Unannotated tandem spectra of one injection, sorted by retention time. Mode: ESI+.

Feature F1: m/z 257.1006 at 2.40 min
strong (>30%): 257.0992
medium (5-30%): 83.0498 95.0497 105.0704 111.0445 123.0442 137.0597 151.0393 151.0758 165.0552 175.0755 179.0349 179.0705 180.0657 193.0497 193.0863 197.0447 197.0767 211.0605 221.0811 225.0398 239.0550

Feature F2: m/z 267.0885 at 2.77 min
strong (>30%): 86.0607 133.0651 147.0804 161.0599 161.0961 175.0748 179.0690 189.0540 203.0689 203.1062 207.0631 207.1163 221.0793 231.1505 235.0740 235.1084 249.0377 249.0788 249.1243 249.1609 250.1137 267.0871

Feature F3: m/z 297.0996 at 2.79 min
strong (>30%): 99.0445 145.0652 145.1013 149.0954 159.0801 163.0751 177.0540 189.0907 191.0700 219.0300 219.0634 233.0799 237.0381 237.0771 251.1489 261.0792 261.1086 265.1192 279.0904 279.1339 280.1190 297.0991

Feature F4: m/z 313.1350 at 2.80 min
strong (>30%): 101.0603 135.0445 137.0601 156.1022 161.0596 175.0755 179.0705 189.0549 189.0908 191.0707 207.0652 217.0497 231.1013 235.0594 249.0738 249.1116 253.1173 277.0744 277.1098 281.1134 295.0800 295.1235

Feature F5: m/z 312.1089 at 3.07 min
strong (>30%): 89.0603 99.0447 117.0551 231.1027 234.0754 249.1118 252.0849 262.0710 277.0716 277.1078 280.0830 294.0983 294.1357 295.1186 312.1098
medium (5-30%): 87.0447 220.0588 220.0966 266.1000 276.0883 280.1199 294.2036

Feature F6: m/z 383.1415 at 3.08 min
strong (>30%): 99.0447 109.0653 137.0603 152.0710 173.0966 187.0761 189.0551 213.0915 231.0666 231.1027 245.0819 259.0981 287.0941 291.0924 305.1068 319.1202 333.1044 347.1151 351.1166 351.1573 365.0825 365.1248

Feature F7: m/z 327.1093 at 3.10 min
strong (>30%): 133.1018 161.0597 175.0755 189.0550 189.0904 203.0702 203.1069 217.0500 217.0849 221.0803 231.0650 231.1013 235.0589 235.0939 245.0817 249.0750 263.0905 277.0718 295.0804 295.1280 309.0983 327.1064

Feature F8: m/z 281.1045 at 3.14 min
strong (>30%): 119.0860 135.0806 147.0806 161.0599 161.0961 175.0755 175.1115 179.0702 189.0546 189.0909 193.0856 203.0696 203.1059 217.0847 217.1212 221.0449 221.0789 235.0959 245.1161 263.0939 263.1301 281.1031

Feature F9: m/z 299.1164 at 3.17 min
strong (>30%): 105.0705 109.0652 137.0599 147.0806 156.0658 161.0599 175.0755 177.0912 179.0699 189.0544 189.0912 193.0497 193.0861 203.0704 203.1072 207.0635 221.0806 235.0965 249.0740 253.1036 263.0911 281.1015

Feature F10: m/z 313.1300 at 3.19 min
strong (>30%): 161.0597 161.0960 165.0547 170.0812 175.0755 189.0550 189.0912 193.0497 193.0850 203.1069 207.0654 217.0858 221.0446 231.1019 235.0598 235.0956 249.1121 263.0926 277.1079 281.0653 281.1125 295.1192

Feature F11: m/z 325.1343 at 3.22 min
strong (>30%): 99.0446 103.0396 173.0960 177.0546 187.0750 201.0910 205.0490 219.0648 219.1008 229.0850 247.0592 247.0949 261.1132 265.0715 265.1152 275.0982 289.1089 293.0660 293.1122 307.0827 307.1228 325.1325

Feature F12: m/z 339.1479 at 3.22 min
strong (>30%): 173.0962 187.0749 201.0905 215.0698 233.0805 247.0592 261.0740 279.0881 279.1347 307.0868 307.1299 321.0997 321.1375 339.1527
medium (5-30%): 135.0809 189.0908 219.0633 243.1005 257.1179 275.0947 275.1294 289.0732

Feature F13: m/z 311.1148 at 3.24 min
strong (>30%): 163.0755 173.0961 177.0912 187.0756 187.1120 191.0698 205.0490 205.0857 215.0704 215.1070 219.0644 219.1001 231.0780 233.0450 233.0800 233.1160 247.0963 265.1080 279.0926 293.1037 293.1402 311.1114

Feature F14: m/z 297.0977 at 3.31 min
strong (>30%): 149.0600 159.0807 163.0756 173.0963 175.0873 177.0548 177.0909 191.0705 191.1066 201.0913 205.0493 205.0841 219.0653 219.1010 233.0441 233.1170 237.0747 261.1136 265.0676 279.0872 279.1262 297.0961

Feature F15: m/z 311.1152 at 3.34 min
strong (>30%): 163.0753 173.0963 177.0548 177.0908 187.0757 187.1118 191.0699 201.0913 205.0490 205.0859 219.0644 233.0418 233.0798 233.1158 247.0962 251.0891 261.0767 275.1287 279.0898 293.1039 293.1403 311.1128

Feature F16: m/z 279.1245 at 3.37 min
strong (>30%): 145.1014 159.0808 173.0600 173.0962 177.0544 177.0906 187.0753 187.1117 191.0700 191.1065 201.0545 201.0910 215.1067 219.0307 219.0644 219.0998 233.0804 233.1162 247.0632 261.0417 261.0784 261.1156

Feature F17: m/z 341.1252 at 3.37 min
strong (>30%): 99.0445 175.0757 182.0498 189.0908 203.0704 203.1069 208.0292 217.0864 217.1216 221.0802 231.0651 231.1013 235.0950 245.0812 249.0750 263.0560 263.0923 277.1089 291.0878 309.1007 323.1133 341.1212

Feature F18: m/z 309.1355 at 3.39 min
strong (>30%): 117.0550 124.0761 157.1016 161.0960 175.0756 189.0544 189.0907 203.0701 203.1067 217.0496 217.0842 231.0292 231.0650 231.1008 245.1167 249.0743 249.1147 277.0726 277.1179 291.0881 291.1255 309.1380

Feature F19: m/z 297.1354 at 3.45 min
strong (>30%): 149.0962 159.0805 163.0755 173.0963 177.0548 177.0911 191.0685 191.1066 201.0912 205.0496 205.0846 219.0652 219.1011 233.1164 237.0754 247.0592 247.0954 265.0719 265.1171 279.0856 279.1252 297.1356

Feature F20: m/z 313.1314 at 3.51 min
strong (>30%): 147.0807 161.0599 161.0962 175.0755 179.0704 189.0910 193.0498 193.0858 203.0706 207.0654 207.1010 217.0864 217.1222 221.0449 221.0804 235.0607 235.0966 253.0720 253.1076 263.0919 281.0662 281.1024

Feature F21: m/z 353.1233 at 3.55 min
strong (>30%): 173.0962 187.0758 187.1117 201.0910 215.0704 215.1059 229.0864 229.1220 233.0807 243.0652 247.0952 257.0805 257.1180 261.0747 275.0924 289.1442 293.1035 317.1391 321.1009 335.1137 335.1502 353.1219

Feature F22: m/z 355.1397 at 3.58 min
strong (>30%): 168.0481 175.0752 189.0912 203.0703 217.0506 217.0860 231.0657 231.1017 235.0601 235.0954 245.0809 259.0965 263.0933 277.0721 277.1079 278.0831 296.0955 305.1034 319.1183 323.1182 337.1277 355.1367

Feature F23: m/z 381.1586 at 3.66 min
strong (>30%): 95.0496 109.0652 135.0807 164.0710 173.0965 194.1154 215.1066 243.0654 243.1016 257.1172 261.0764 271.0943 285.1133 289.0715 303.0870 303.1247 317.1447 331.1230 349.0921 349.1367 363.1438 381.1565

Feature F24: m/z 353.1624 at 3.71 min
strong (>30%): 159.0806 173.0965 187.0758 187.1118 201.0909 215.0711 215.1066 229.0856 229.1220 233.0802 243.0652 247.0961 257.1171 261.0765 275.0923 275.1285 289.1442 293.1032 317.1389 321.0986 335.1505 353.1596

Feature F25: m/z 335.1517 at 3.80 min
strong (>30%): 178.0865 215.0702 215.1063 229.0857 229.1214 243.0646 257.0797 257.1159 271.1339 275.0930 275.1298 289.1446 303.0505 303.0887 303.1311 317.1399 317.1756 335.1504
medium (5-30%): 173.0960 187.0753 211.1126 257.0445

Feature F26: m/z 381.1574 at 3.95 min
strong (>30%): 173.0960 189.0912 201.0911 215.1067 229.0855 229.1218 243.0658 243.1017 257.1171 261.0766 271.0972 275.1287 285.1129 285.1488 289.0711 289.1083 303.0873 303.1236 321.1352 331.1184 349.1328 381.1540

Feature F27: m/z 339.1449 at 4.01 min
strong (>30%): 159.0806 173.0964 187.0754 191.1070 201.0912 215.1068 219.0657 219.1013 229.0859 233.0815 233.1174 243.1017 247.0607 247.0973 261.1127 279.0884 279.1241 289.1079 307.0818 307.1192 321.1706 339.1426

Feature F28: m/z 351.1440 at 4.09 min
strong (>30%): 157.1013 171.1171 185.0964 189.0910 213.0918 227.1070 231.0656 231.1017 245.1173 255.1382 259.0612 259.0973 273.1129 273.1490 291.1236 301.1082 301.1442 315.1601 319.1195 333.1336 333.1708 351.1429

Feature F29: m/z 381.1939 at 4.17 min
strong (>30%): 135.0805 173.0961 187.0757 201.0913 215.1071 229.0501 229.0863 229.1223 243.1018 243.1383 257.1169 261.1127 271.0970 271.1332 285.1489 289.0710 289.1076 303.1233 303.1598 331.1547 349.1291 381.1986

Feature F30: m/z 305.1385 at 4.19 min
strong (>30%): 305.1376
medium (5-30%): 109.0653 157.1013 171.1170 185.0960 199.1119 203.1066 213.0552 213.0921 213.1281 217.0857 227.1076 231.0653 231.1011 245.0818 245.1180 259.1331 259.1694 273.0775 273.1138 287.1288 287.1648

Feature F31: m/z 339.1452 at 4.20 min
strong (>30%): 159.0806 173.0964 177.0911 187.0757 201.0912 205.0860 215.1069 219.0659 219.1014 229.0862 233.0812 233.1170 247.0607 247.0972 261.1128 261.1485 275.0919 279.1234 289.1078 307.1182 321.1703 339.1428

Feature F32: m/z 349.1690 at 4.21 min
strong (>30%): 135.0805 157.1014 173.0966 201.0909 201.1274 215.1059 229.0861 229.1217 243.1376 257.0809 257.1158 271.0976 271.1334 285.1491 289.1079 289.1442 303.1599 317.1033 317.1414 331.1543 331.1915 349.1647

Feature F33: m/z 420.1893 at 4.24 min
strong (>30%): 99.0447 115.0393 153.0549 167.0707 179.0702 191.0702 219.0657 233.0814 247.0600 251.0916 261.0764 265.0703 279.0870 293.1027 297.0975 307.0820 311.1136 321.0974 325.1298 339.1082 353.1227 371.1351

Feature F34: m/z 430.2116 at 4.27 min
strong (>30%): 167.0705 243.1017 257.1174 261.0763 261.1127 275.0921 275.1279 285.1127 289.0711 303.0868 303.1230 317.1389 321.0972 321.1341 331.1182 335.1492 349.0917 349.1291 363.1442 381.1168 381.1553 395.1743

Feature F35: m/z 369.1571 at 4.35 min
strong (>30%): 133.1014 175.0756 189.0914 199.0760 203.0712 203.1072 213.0916 217.0863 217.1219 231.1017 245.0810 245.1172 249.1120 259.0970 259.1326 277.1088 277.1451 291.1245 305.1039 319.1190 319.1561 337.1299

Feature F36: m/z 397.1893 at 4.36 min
strong (>30%): 109.0653 119.0858 135.0806 173.0965 175.0751 203.1071 217.0862 227.1069 241.1230 245.0808 245.1170 259.0967 259.1337 269.1176 273.0794 273.1098 287.1286 301.1434 305.1024 305.1394 319.1183 347.1500

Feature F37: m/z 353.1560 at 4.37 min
strong (>30%): 109.0653 173.0963 187.1118 201.0914 215.1069 219.1015 229.0866 229.1225 233.0813 233.1172 243.1023 243.1384 247.0961 247.1335 257.1178 261.0772 261.1136 275.1292 293.1402 303.1241 321.1350 353.1604

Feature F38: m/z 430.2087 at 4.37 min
strong (>30%): 243.1021 257.1176 261.0764 261.1128 271.0971 275.0924 275.1286 285.1128 289.0714 289.1078 303.0871 303.1235 317.1390 321.0970 321.1345 331.1180 335.1498 349.1292 363.1444 381.1166 381.1556 395.1700

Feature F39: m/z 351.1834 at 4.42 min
strong (>30%): 163.1118 189.0912 213.0913 213.1274 217.0861 227.1067 231.1018 241.1232 245.1172 255.1387 259.0612 259.0972 259.1337 273.1132 273.1492 291.1235 291.1600 301.1441 319.1179 319.1549 333.1704 351.1800

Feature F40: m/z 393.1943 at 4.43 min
strong (>30%): 107.0861 123.0808 161.0964 199.1122 213.0914 227.1079 241.0865 241.1229 255.1026 255.1380 283.1334 297.1494 301.1081 301.1443 315.1235 315.1601 333.1691 343.1544 361.1253 361.1695 375.1806 393.1913

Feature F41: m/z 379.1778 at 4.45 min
strong (>30%): 107.0860 119.0860 173.0962 199.1119 213.1277 217.0864 227.1070 241.1226 255.1385 259.1335 269.1180 283.1334 287.0923 287.1287 301.1440 301.1806 319.1184 319.1545 329.1391 347.1500 361.1644 379.1742

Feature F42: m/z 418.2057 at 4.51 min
strong (>30%): 189.0913 213.0925 217.0863 231.1017 249.0755 249.1116 259.0973 263.0916 273.1128 277.0715 277.1082 291.1237 305.1027 309.0979 309.1342 319.1184 323.1501 337.0920 337.1298 351.1444 369.1134 369.1583

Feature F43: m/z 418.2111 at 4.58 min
strong (>30%): 109.0654 181.0862 217.0865 221.0810 231.1018 245.0809 249.0769 249.1117 259.0979 263.0928 273.1137 277.0724 277.1085 287.0927 291.1243 305.1035 309.0983 309.1352 319.1191 337.1301 351.1453 369.1573

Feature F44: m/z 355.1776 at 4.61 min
strong (>30%): 119.0860 175.0756 175.1123 185.0964 189.0912 203.0703 203.1071 213.0920 217.0866 217.1225 227.1075 231.1019 235.0967 245.1176 259.1331 263.0922 263.1284 273.1127 277.1444 291.1234 305.1392 323.1496

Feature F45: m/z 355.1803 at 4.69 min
strong (>30%): 95.0862 119.0858 133.1014 157.1014 161.0962 175.0755 175.1121 189.0915 203.0708 203.1070 217.0865 217.1222 231.0660 231.1020 231.1379 245.1173 263.0930 263.1295 277.1451 291.1243 305.1400 323.1505

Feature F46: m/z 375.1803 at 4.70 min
strong (>30%): 297.1491 315.1601 343.1541 357.1696 357.2061 375.1791
medium (5-30%): 95.0499 105.0705 107.0862 123.0811 133.1016 145.1018 161.0963 177.0907 213.1272 227.1079 237.1300 241.1235 255.1014 255.1386 297.1858 325.1437

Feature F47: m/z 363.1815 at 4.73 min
strong (>30%): 119.0859 229.1221 257.1544 271.1343 285.1493 303.1604 313.1437 331.1555 363.1793
medium (5-30%): 107.0861 109.0653 121.1016 159.1171 173.0968 225.1276 243.1012 243.1382 253.1227 271.0984 331.1211 345.1699 345.2074

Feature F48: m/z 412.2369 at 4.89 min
strong (>30%): 157.1016 225.1280 243.1010 243.1380 257.1173 257.1539 271.0970 285.1493 299.1648 303.1230 303.1598 313.1444 317.1383 317.1757 331.1177 331.1543 335.1501 335.1858 345.1703 363.1436 363.1811 377.1959

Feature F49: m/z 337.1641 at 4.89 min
strong (>30%): 107.0860 133.1013 157.1012 171.1169 199.1122 203.1071 217.0860 217.1221 227.1071 231.1023 231.1382 245.0807 245.1170 245.1538 259.1336 259.1698 277.1444 287.1284 287.1645 305.1390 305.1751 337.1638

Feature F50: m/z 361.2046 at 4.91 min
strong (>30%): 107.0860 119.0861 135.0805 145.1012 161.0962 199.1120 213.1274 227.1075 241.1221 269.1178 269.1536 283.1336 283.1698 301.1442 301.1801 315.1964 329.1386 329.1754 343.1908 361.2013
medium (5-30%): 187.1118 311.1645

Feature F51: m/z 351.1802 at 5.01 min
strong (>30%): 107.0860 119.0860 133.1012 157.1012 161.0962 171.1170 185.1330 199.1122 213.1280 217.1228 231.1382 241.1228 245.1540 259.1327 273.1492 273.1851 287.1286 291.1600 301.1440 301.1802 319.1544 351.1791

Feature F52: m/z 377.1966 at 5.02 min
strong (>30%): 95.0861 107.0859 131.0495 229.1225 257.1179 257.1537 267.1384 285.1132 285.1494 299.1648 317.1758 327.1592 345.1329 345.1701 377.1947
medium (5-30%): 123.0811 133.1015 135.0807 159.1171 173.0961 317.1392 359.2223

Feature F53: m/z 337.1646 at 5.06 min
strong (>30%): 107.0860 119.0858 121.1015 157.1012 159.1170 171.1172 175.1121 189.0910 199.1120 203.1069 217.1226 227.1073 231.1385 245.1175 245.1536 259.1335 259.1693 277.1444 287.1650 305.1390 305.1755 337.1634

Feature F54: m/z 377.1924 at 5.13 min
strong (>30%): 93.0704 95.0863 107.0861 119.0858 225.1279 239.1435 243.1382 267.1385 285.1493 299.1650 317.1751 327.1596 345.1704 359.1843 377.1944
medium (5-30%): 109.0651 121.1016 133.1011 135.0808 159.1171 257.1534 359.2219

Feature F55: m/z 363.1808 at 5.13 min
strong (>30%): 95.0861 119.0858 183.1168 211.1122 225.1280 229.1226 239.1069 243.1387 253.1231 257.1176 271.1335 271.1695 285.1493 285.1854 303.1597 303.1960 313.1435 313.1806 331.1544 331.1914 345.2065 363.1788

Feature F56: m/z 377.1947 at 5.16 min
strong (>30%): 107.0862 119.0862 133.1018 267.1385 285.1492 299.1645 317.1750 327.1595 345.1697 377.1942
medium (5-30%): 95.0862 121.1018 135.0806 145.1013 149.0966 159.1164 173.0968 187.1120 243.1382 257.1173 257.1557 327.1965

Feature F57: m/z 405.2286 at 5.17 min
strong (>30%): 81.0706 93.0705 95.0864 107.0860 109.0652 109.1017 119.0860 121.1013 133.1018 145.1013 149.0961 157.1015 159.1172 161.0965 267.1385 271.1698 313.1801 327.1970 355.1904 373.2051 387.2184 405.2338

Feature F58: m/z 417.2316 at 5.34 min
strong (>30%): 145.1015 417.2331
medium (5-30%): 81.0705 95.0864 107.0863 109.1021 119.0860 121.1017 123.0810 133.1017 135.0808 149.0966 157.1016 159.1172 161.0961 173.1335 187.1120 201.0917 307.1686 339.1955 385.2026 399.2167

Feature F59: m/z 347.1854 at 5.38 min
strong (>30%): 213.1276 269.1539 287.1649 297.1494 315.1595 315.1957 329.2119 347.1842
medium (5-30%): 95.0860 107.0858 133.1018 145.1015 171.1170 227.1078 227.1426 241.1223 241.1585 255.1384 269.1903 273.1490 297.1855 301.2172

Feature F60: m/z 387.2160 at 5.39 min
strong (>30%): 387.2153
medium (5-30%): 81.0707 93.0705 95.0863 105.0704 107.0861 109.1016 119.0860 121.1016 133.1017 135.0811 147.1172 149.0966 157.1023 161.0965 199.1129 203.1071 309.1848 327.1973 337.1811 355.1911 369.2048

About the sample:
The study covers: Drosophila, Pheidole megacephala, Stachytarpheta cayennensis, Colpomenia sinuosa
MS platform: Q Exactive
Sample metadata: material: seawater dissolved organic matter; latitude and longitude as deposited: 21.64 N, 158.06 W; extract: methanol (100%); method: C18 reverse phase, positive mode, Q Exactive
Dataset: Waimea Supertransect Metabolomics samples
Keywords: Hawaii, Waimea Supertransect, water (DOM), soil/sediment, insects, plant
